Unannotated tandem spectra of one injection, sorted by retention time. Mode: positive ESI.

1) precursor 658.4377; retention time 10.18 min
389.246 2
419.259 1
424.271 1
447.288 2
453.287 1
477.295 1
563.367 1
593.376 1
621.406 1
658.437 100

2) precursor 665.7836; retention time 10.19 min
313.196 62
347.201 66
380.241 80
388.237 60
405.243 54
417.259 58
446.278 100
447.285 68
475.300 62
505.326 75

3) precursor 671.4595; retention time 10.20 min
388.239 88
389.247 89
405.242 67
446.277 99
447.290 95
504.316 59
505.329 100
563.365 82
621.407 54
668.103 54

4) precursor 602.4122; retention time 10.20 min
313.195 51
331.205 47
380.242 60
389.246 85
409.261 82
438.284 99
447.287 100
467.303 52
505.329 53
563.369 43

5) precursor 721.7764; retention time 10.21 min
115.069 1
117.084 2
419.231 1
446.265 1
533.315 1
672.749 2
673.076 2
673.415 4
709.424 2
721.776 100

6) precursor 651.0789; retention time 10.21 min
117.083 79
175.121 72
361.198 77
366.206 85
389.229 84
409.239 89
447.265 77
453.267 100
453.765 79
482.289 82

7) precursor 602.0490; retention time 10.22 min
117.083 49
380.221 54
389.229 88
409.241 72
409.745 42
438.261 46
447.267 100
496.300 41
496.802 38
505.303 40

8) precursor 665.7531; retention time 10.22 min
117.084 69
380.219 50
388.218 62
409.242 60
417.240 55
438.260 54
446.259 77
447.265 100
467.284 51
475.278 51

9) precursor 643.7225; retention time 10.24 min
108.077 2
117.081 3
331.185 2
373.205 2
389.224 2
433.247 3
447.263 2
505.296 3
621.374 3
643.721 100

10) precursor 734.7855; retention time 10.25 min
396.209 63
409.236 54
425.228 70
447.258 56
483.267 55
563.334 64
570.317 86
621.373 69
731.091 94
731.430 100

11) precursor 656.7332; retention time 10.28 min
117.082 70
157.108 68
447.251 86
453.249 64
453.751 69
505.290 72
563.328 65
621.364 62
653.369 71
653.618 100

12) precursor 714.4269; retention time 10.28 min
117.080 65
319.146 69
389.216 100
403.212 63
432.233 71
439.242 59
447.251 60
461.254 91
692.071 63
692.404 57

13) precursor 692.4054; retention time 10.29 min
89.053 1
108.076 2
157.109 1
389.215 1
417.226 1
447.254 2
643.382 2
643.712 2
644.044 2
692.404 100

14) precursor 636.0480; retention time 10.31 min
175.117 66
373.203 63
389.215 100
402.222 78
409.229 62
431.239 79
433.241 69
447.252 91
460.259 78
467.264 57

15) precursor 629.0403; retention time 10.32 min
117.081 2
313.175 1
389.218 4
409.230 2
438.753 1
447.254 3
505.293 2
563.330 2
621.364 3
629.040 100

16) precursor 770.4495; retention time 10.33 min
417.234 3
453.259 2
592.347 2
692.406 2
706.744 2
721.425 3
721.752 5
722.090 3
722.428 3
770.450 100

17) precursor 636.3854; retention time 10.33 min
117.081 79
373.208 65
389.215 68
402.221 57
409.228 60
431.240 100
433.240 99
447.252 100
460.261 64
491.275 56

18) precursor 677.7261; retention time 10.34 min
117.079 3
389.215 3
447.245 2
505.288 2
535.291 2
629.026 3
674.872 2
675.377 3
675.621 3
677.725 100

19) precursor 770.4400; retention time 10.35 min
115.067 2
410.216 2
454.239 2
692.058 2
692.734 2
707.059 2
716.074 2
721.417 2
721.746 2
770.440 100

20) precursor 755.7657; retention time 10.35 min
115.064 2
395.213 2
692.064 3
692.740 2
706.740 6
707.075 5
707.406 5
707.741 3
722.894 2
755.766 100

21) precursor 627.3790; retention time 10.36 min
380.207 46
389.213 67
409.227 46
438.243 71
447.249 100
467.265 38
505.284 52
525.800 43
563.320 67
621.355 91

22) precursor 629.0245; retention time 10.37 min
380.203 1
389.208 2
409.220 1
438.236 1
447.242 2
467.257 1
505.278 1
563.311 1
621.348 2
629.025 100

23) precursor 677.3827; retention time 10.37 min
117.077 1
361.180 1
395.209 1
424.225 1
447.242 1
563.315 1
593.317 1
629.022 2
629.356 1
677.382 100

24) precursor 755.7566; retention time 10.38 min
173.075 1
431.732 1
433.230 1
489.265 1
692.060 2
706.734 2
707.061 2
707.398 3
707.734 2
755.757 100

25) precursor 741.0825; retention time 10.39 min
175.115 2
419.217 2
432.218 2
692.055 3
692.388 8
692.726 7
693.058 2
693.391 2
721.408 2
741.083 100

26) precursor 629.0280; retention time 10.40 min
389.208 2
409.222 1
438.242 1
447.245 3
467.259 1
496.276 1
505.283 2
563.316 1
621.354 2
629.028 100

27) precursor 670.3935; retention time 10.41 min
366.191 93
395.207 91
409.219 81
419.218 97
424.728 94
431.232 91
438.242 94
438.740 77
453.246 100
482.263 91

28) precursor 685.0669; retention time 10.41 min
380.208 47
388.201 40
389.208 56
405.202 46
409.221 53
446.237 82
447.245 61
467.255 42
629.025 100
663.044 59

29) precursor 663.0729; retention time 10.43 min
175.120 2
186.114 1
431.247 2
433.249 2
447.261 2
489.283 1
505.298 2
607.359 1
621.376 2
663.071 100

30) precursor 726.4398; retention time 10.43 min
405.214 2
424.239 1
504.290 2
677.410 3
677.742 4
678.079 4
678.411 2
678.754 2
679.411 2
726.441 100

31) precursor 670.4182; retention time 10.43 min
351.199 76
389.224 78
395.225 68
402.233 81
424.245 100
438.254 70
447.264 64
453.261 82
482.785 62
511.298 64

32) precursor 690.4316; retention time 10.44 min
389.226 24
417.233 56
447.268 23
563.334 30
679.416 27
686.738 36
687.076 100
687.413 74
687.748 50
688.086 24

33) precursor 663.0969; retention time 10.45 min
175.127 1
375.227 1
380.239 1
389.238 1
409.253 1
447.276 1
460.290 2
491.306 1
505.323 1
663.097 100

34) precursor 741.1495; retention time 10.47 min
151.080 1
380.235 1
447.286 1
490.301 1
490.804 1
505.321 1
519.321 1
563.365 1
606.389 1
741.150 100

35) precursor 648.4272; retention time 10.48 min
117.089 2
380.239 2
389.241 3
409.259 3
447.283 3
467.300 3
505.321 2
563.365 3
621.404 2
648.427 100

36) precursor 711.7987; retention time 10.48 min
115.071 2
389.243 1
424.260 2
447.285 2
662.766 2
663.098 3
663.430 4
663.773 3
664.108 2
711.799 100

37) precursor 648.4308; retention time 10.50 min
380.239 1
389.246 2
409.257 2
438.278 3
447.285 3
505.324 2
554.368 1
563.366 2
621.407 2
648.431 100

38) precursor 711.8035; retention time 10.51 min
117.089 1
446.276 1
447.286 2
505.322 1
563.365 1
662.768 2
663.105 3
663.439 2
663.773 1
711.803 100

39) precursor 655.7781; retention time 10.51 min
380.243 51
402.253 56
409.259 100
431.272 55
433.269 72
447.287 73
460.293 45
467.299 66
489.312 58
653.420 46

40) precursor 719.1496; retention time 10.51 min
351.218 46
352.208 55
439.270 73
447.287 57
449.263 48
468.290 63
497.315 63
662.772 100
663.108 96
663.439 65

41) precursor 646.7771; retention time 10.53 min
117.089 52
380.241 45
389.245 89
409.260 50
438.279 68
447.284 66
467.300 67
505.327 61
563.369 100
621.408 71

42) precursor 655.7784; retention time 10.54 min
117.089 81
175.130 83
375.226 76
380.244 90
402.254 91
431.275 78
438.280 100
460.295 86
467.300 90
621.411 89

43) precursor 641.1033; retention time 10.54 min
117.090 76
380.242 69
389.246 90
409.260 90
438.282 92
447.287 82
467.302 100
496.325 72
505.324 72
525.340 73

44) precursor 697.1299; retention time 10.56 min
438.281 2
447.283 2
482.308 1
505.328 2
593.377 2
648.093 2
648.430 4
648.764 3
649.098 2
697.130 100

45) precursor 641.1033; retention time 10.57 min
351.222 74
380.238 86
389.245 93
409.258 100
438.281 83
438.780 70
447.285 87
467.303 96
563.370 63
621.406 57

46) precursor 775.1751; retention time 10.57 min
410.248 2
648.752 3
662.422 2
697.129 2
712.136 3
726.143 5
726.477 6
726.807 4
727.150 3
775.176 100

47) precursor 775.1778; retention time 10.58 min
563.363 2
663.106 2
697.126 3
697.467 2
711.460 2
726.138 4
726.480 4
726.812 5
727.148 3
775.177 100

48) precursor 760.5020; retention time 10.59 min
648.097 3
648.431 2
648.769 2
711.470 8
711.804 9
712.141 12
712.472 4
712.807 3
713.144 2
760.502 100

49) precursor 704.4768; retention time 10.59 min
133.084 51
388.236 59
417.258 74
446.279 65
447.285 55
475.297 76
648.095 100
648.432 94
648.763 70
682.115 69

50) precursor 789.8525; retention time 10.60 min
351.228 3
380.238 4
389.246 3
696.806 5
697.126 9
697.473 4
737.495 3
745.819 4
746.156 6
789.853 100

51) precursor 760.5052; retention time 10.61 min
351.217 1
446.276 1
497.818 2
648.764 2
696.796 2
711.470 5
711.803 4
712.141 5
712.476 2
760.505 100

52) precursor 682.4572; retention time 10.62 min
157.119 2
380.247 2
389.246 2
402.254 2
409.261 3
447.286 2
460.300 2
518.338 2
665.441 2
682.457 100

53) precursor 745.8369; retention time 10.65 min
117.090 2
417.262 2
424.274 2
447.292 2
696.804 4
697.139 9
697.470 9
697.808 5
698.134 2
745.836 100

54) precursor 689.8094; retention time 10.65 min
117.091 77
233.173 66
313.198 71
389.250 79
409.265 68
431.281 70
453.292 100
482.306 66
648.099 77
648.440 86

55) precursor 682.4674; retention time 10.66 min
117.091 1
375.238 1
409.269 1
433.278 1
447.295 1
460.302 1
491.319 1
607.405 1
679.467 1
682.468 100

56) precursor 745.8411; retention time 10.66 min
99.080 2
389.253 1
447.293 2
449.273 1
682.460 2
696.808 4
697.142 4
697.478 3
697.810 2
745.841 100

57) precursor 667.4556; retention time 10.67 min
186.124 3
313.198 3
389.251 3
409.261 3
447.290 3
496.334 4
505.335 4
648.102 6
648.441 5
667.456 100

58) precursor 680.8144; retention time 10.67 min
117.092 82
389.251 100
409.268 66
409.769 62
431.281 81
433.278 86
438.292 61
447.293 93
505.335 81
518.344 63

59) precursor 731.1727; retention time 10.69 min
330.201 2
389.256 2
417.272 2
447.296 2
682.136 7
682.471 7
682.805 6
683.136 3
683.483 2
731.173 100

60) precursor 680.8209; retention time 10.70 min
380.250 61
402.264 62
431.288 87
433.281 100
447.296 93
460.307 84
467.317 65
505.342 64
518.350 61
665.453 70

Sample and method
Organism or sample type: Mus musculus
MS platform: maXis
Run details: method: C18 reverse phase, positive ESI LC-MS/MS; material: feces; time: day after treatment: d11; treatment stage: Post-treatment; treatment: 6SL in drinking water
